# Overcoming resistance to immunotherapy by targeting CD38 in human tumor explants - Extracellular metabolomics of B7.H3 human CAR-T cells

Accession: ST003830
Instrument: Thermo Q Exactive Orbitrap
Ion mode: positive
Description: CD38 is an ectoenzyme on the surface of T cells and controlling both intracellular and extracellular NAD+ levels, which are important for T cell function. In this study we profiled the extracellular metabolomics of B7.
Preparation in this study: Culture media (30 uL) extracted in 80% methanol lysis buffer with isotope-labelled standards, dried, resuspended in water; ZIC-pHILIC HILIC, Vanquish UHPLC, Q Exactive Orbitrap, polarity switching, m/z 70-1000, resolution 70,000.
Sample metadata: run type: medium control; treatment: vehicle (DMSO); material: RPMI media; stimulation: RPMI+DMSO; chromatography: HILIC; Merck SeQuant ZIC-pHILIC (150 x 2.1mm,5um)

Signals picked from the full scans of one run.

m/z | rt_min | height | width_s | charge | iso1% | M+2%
218.139 | 1.86 | 5.4e6 | 9 | 1 | 11 | -
163.076 | 1.86 | 3.6e6 | 17 | 1 | 9 | -
367.132 | 1.90 | 1.7e7 | 9 | 1 | 18 | 4
369.079 | 1.90 | 4.0e6 | 9 | 1 | 23 | -
496.341 | 1.92 | 1.2e7 | 21 | 1 | 30 | 4
114.037 | 1.94 | 7.2e7 | 5 | - | - | -
160.049 | 1.97 | 1.9e7 | 8 | - | - | -
160.047 | 1.97 | 1.5e7 | 5 | - | - | -
160.051 | 1.97 | 1.1e7 | 8 | - | - | -
176.075 | 1.97 | 8.8e6 | 9 | - | - | -
160.053 | 1.97 | 4.8e6 | 7 | - | - | -
91.054 | 1.99 | 1.3e7 | 9 | 1 | 9 | -
335.106 | 2.01 | 1.9e9 | 9 | 1 | 17 | 4
160.043 | 2.01 | 1.4e9 | 9 | 1 | 7 | 5
176.071 | 2.01 | 7.4e8 | 9 | 1 | 11 | -
357.088 | 2.01 | 2.6e8 | 10 | 1 | 17 | 4
114.037 | 2.01 | 1.2e8 | 7 | 1 | 7 | 4
352.133 | 2.01 | 8.5e7 | 9 | 1 | 17 | 4
691.187 | 2.01 | 5.8e7 | 9 | 1 | 44 | 11
373.062 | 2.01 | 3.2e7 | 9 | 1 | 21 | 13
189.069 | 2.01 | 2.4e7 | 9 | 1 | 9 | 6
142.032 | 2.01 | 1.0e7 | 9 | 1 | 7 | -
91.053 | 2.01 | 3.5e6 | 9 | - | - | -
307.111 | 2.03 | 3.7e7 | 10 | 1 | 15 | 9
161.042 | 2.03 | 9.6e6 | 10 | - | - | -
476.307 | 2.03 | 6.1e6 | 10 | 1 | 23 | -
438.170 | 2.03 | 4.6e6 | 17 | 1 | 21 | -
520.334 | 2.03 | 4.3e6 | 13 | - | - | -
398.115 | 2.03 | 3.5e6 | 10 | 1 | 22 | -
432.281 | 2.05 | 9.1e6 | 8 | 1 | 28 | -
309.127 | 2.09 | 2.7e8 | 8 | 1 | 16 | 4
124.087 | 2.09 | 1.6e7 | 5 | - | - | -
388.254 | 2.09 | 1.3e7 | 9 | 1 | 19 | -
351.101 | 2.09 | 8.2e6 | 11 | - | - | -
331.109 | 2.09 | 8.0e6 | 9 | 1 | 16 | -
228.160 | 2.11 | 7.3e7 | 9 | 1 | 12 | -
344.228 | 2.15 | 1.7e7 | 8 | 1 | 18 | -
327.202 | 2.15 | 3.6e6 | 7 | 1 | 14 | -
300.202 | 2.17 | 2.1e7 | 6 | 1 | 11 | 15
283.175 | 2.17 | 1.4e7 | 6 | 1 | 12 | -
251.176 | 2.17 | 4.5e6 | 7 | 1 | 14 | -
190.119 | 2.18 | 4.4e6 | 6 | - | - | -
197.129 | 2.18 | 4.3e6 | 8 | 1 | 11 | -
352.133 | 2.20 | 1.4e8 | 7 | 1 | 17 | 4
239.149 | 2.20 | 3.4e7 | 6 | 1 | 10 | 2
528.181 | 2.20 | 3.3e7 | 6 | 1 | 28 | 3
192.160 | 2.20 | 2.7e7 | 8 | 1 | 10 | -
353.117 | 2.20 | 1.4e7 | 7 | 1 | 13 | 5
550.163 | 2.20 | 8.6e6 | 7 | 1 | 29 | -
256.176 | 2.20 | 7.7e6 | 6 | - | - | -
325.122 | 2.20 | 6.8e6 | 7 | 1 | 16 | -
374.115 | 2.20 | 4.3e6 | 7 | 1 | 18 | -
227.103 | 2.20 | 4.0e6 | 9 | 1 | 12 | -
202.087 | 2.20 | 3.7e6 | 9 | 1 | 12 | -
374.171 | 2.20 | 3.5e6 | 9 | 1 | 21 | -
454.111 | 2.22 | 1.2e7 | 8 | 1 | 23 | 9
240.123 | 2.22 | 7.3e6 | 9 | 1 | 13 | -
260.140 | 2.26 | 5.1e6 | 12 | 1 | 15 | -
239.066 | 2.30 | 4.6e7 | 22 | 1 | 11 | 1
195.123 | 2.32 | 2.1e7 | 15 | 1 | 8 | -
212.095 | 2.32 | 2.0e7 | 25 | 1 | 8 | 6
184.061 | 2.32 | 1.2e7 | 13 | 1 | 9 | -
515.171 | 2.32 | 1.0e7 | 44 | 1 | 25 | 3
137.071 | 2.32 | 4.1e6 | 14 | 1 | 7 | -
250.119 | 2.34 | 4.3e6 | 17 | 1 | 12 | -
195.077 | 2.34 | 3.4e6 | 23 | 1 | 13 | -
213.087 | 2.38 | 3.9e6 | 16 | - | - | -
114.092 | 2.40 | 1.7e7 | 13 | 1 | 7 | -
178.087 | 2.45 | 1.6e7 | 22 | 1 | 11 | -
169.134 | 2.45 | 5.9e6 | 16 | 1 | 10 | -
167.082 | 2.47 | 8.0e7 | 15 | 1 | 9 | -
127.039 | 2.47 | 3.5e6 | 10 | - | - | -
149.071 | 2.49 | 6.3e6 | 17 | 1 | 8 | -
181.026 | 2.51 | 9.9e6 | 12 | 1 | 6 | -
104.071 | 2.53 | 5.0e6 | 29 | - | - | -
172.133 | 2.55 | 4.9e6 | 29 | - | - | -
112.087 | 2.57 | 4.8e6 | 5 | - | - | -
137.082 | 2.57 | 3.8e6 | 5 | - | - | -
155.082 | 2.59 | 7.5e6 | 6 | - | - | -
125.071 | 2.63 | 4.4e6 | 22 | 1 | 7 | -
155.082 | 2.67 | 1.5e7 | 5 | - | - | -
166.098 | 2.67 | 1.3e7 | 6 | - | - | -
194.082 | 2.70 | 2.4e7 | 27 | 1 | 10 | -
151.097 | 2.70 | 1.3e7 | 14 | 1 | 6 | -
185.092 | 2.72 | 7.2e6 | 27 | 1 | 8 | -
124.063 | 2.72 | 7.1e6 | 14 | 1 | 6 | -
171.077 | 2.72 | 5.7e6 | 14 | 1 | 8 | 22
215.103 | 2.76 | 4.1e6 | 16 | 1 | 10 | 5
211.108 | 2.80 | 3.6e6 | 15 | - | - | -
111.055 | 2.82 | 4.1e6 | 13 | 1 | 8 | -
166.098 | 2.86 | 4.3e7 | 12 | 1 | 9 | -
155.082 | 2.86 | 2.6e7 | 12 | - | - | -
154.098 | 2.88 | 3.7e6 | 14 | 1 | 7 | -
73.076 | 2.90 | 3.6e6 | 5 | - | - | -
202.181 | 2.90 | 3.5e6 | 20 | 1 | 11 | -
167.093 | 2.94 | 5.8e6 | 5 | - | - | -
102.055 | 2.94 | 5.6e6 | 31 | 1 | 6 | -
118.086 | 2.94 | 5.1e6 | 148 | 1 | 5 | -
155.082 | 2.96 | 4.0e7 | 13 | 1 | 9 | -
79.021 | 2.98 | 3.8e7 | 5 | 1 | 2 | 5
